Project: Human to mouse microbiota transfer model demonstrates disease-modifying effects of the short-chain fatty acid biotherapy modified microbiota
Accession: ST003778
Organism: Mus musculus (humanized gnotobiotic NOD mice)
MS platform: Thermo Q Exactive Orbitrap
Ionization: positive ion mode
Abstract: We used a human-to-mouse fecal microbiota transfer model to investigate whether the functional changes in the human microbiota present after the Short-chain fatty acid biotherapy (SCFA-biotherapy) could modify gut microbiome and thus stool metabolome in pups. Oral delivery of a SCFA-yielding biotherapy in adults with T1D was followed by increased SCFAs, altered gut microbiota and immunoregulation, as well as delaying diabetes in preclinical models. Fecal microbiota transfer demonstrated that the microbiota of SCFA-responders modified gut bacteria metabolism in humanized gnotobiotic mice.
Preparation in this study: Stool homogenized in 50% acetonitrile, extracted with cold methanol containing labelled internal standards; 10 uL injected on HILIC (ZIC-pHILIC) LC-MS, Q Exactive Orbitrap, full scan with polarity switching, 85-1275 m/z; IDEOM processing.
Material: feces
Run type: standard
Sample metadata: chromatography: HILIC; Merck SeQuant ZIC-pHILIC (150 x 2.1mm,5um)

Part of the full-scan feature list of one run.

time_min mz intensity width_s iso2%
26.73 259.940 2.1e5 115 -
26.73 324.877 1.0e5 74 -
26.73 296.852 8.7e4 37 -
26.73 258.905 8.1e4 96 -
26.75 132.966 1.2e5 115 -
26.75 468.815 7.8e4 4 -
26.79 212.068 3.9e5 7 -
26.81 122.547 9.1e4 26 -
26.89 260.913 2.0e5 445 -
26.91 212.123 2.8e5 11 -
26.91 159.118 8.6e4 14 -
26.92 212.147 7.6e4 32 -
26.94 434.813 1.2e5 43 -
26.96 252.048 1.7e5 59 -
26.97 236.073 2.5e5 179 -
26.97 88.076 1.9e5 11 -
26.97 257.149 1.7e5 105 -
26.97 234.918 7.4e4 15 -
27.02 308.886 1.5e5 27 -
27.05 99.971 3.3e5 97 -
27.05 290.089 2.5e5 10 -
27.05 212.010 1.2e5 15 -
27.05 224.965 9.9e4 8 -
27.05 220.888 9.2e4 6 -
27.05 257.160 8.6e4 8 -
27.05 180.896 7.5e4 5 -
27.07 166.051 3.0e5 22 -
27.07 310.076 2.6e5 7 -
27.07 209.069 1.8e5 7 -
27.07 155.950 8.2e4 6 -
27.07 203.053 8.1e4 10 -
27.07 185.042 8.0e4 19 -
27.08 182.024 3.6e5 430 -
27.08 261.122 2.2e5 11 -
27.08 143.030 2.2e5 109 -
27.08 121.040 1.6e5 9 -
27.08 471.354 1.5e5 39 -
27.08 156.077 1.4e5 13 -
27.08 264.160 1.1e5 10 -
27.08 188.033 9.1e4 6 -
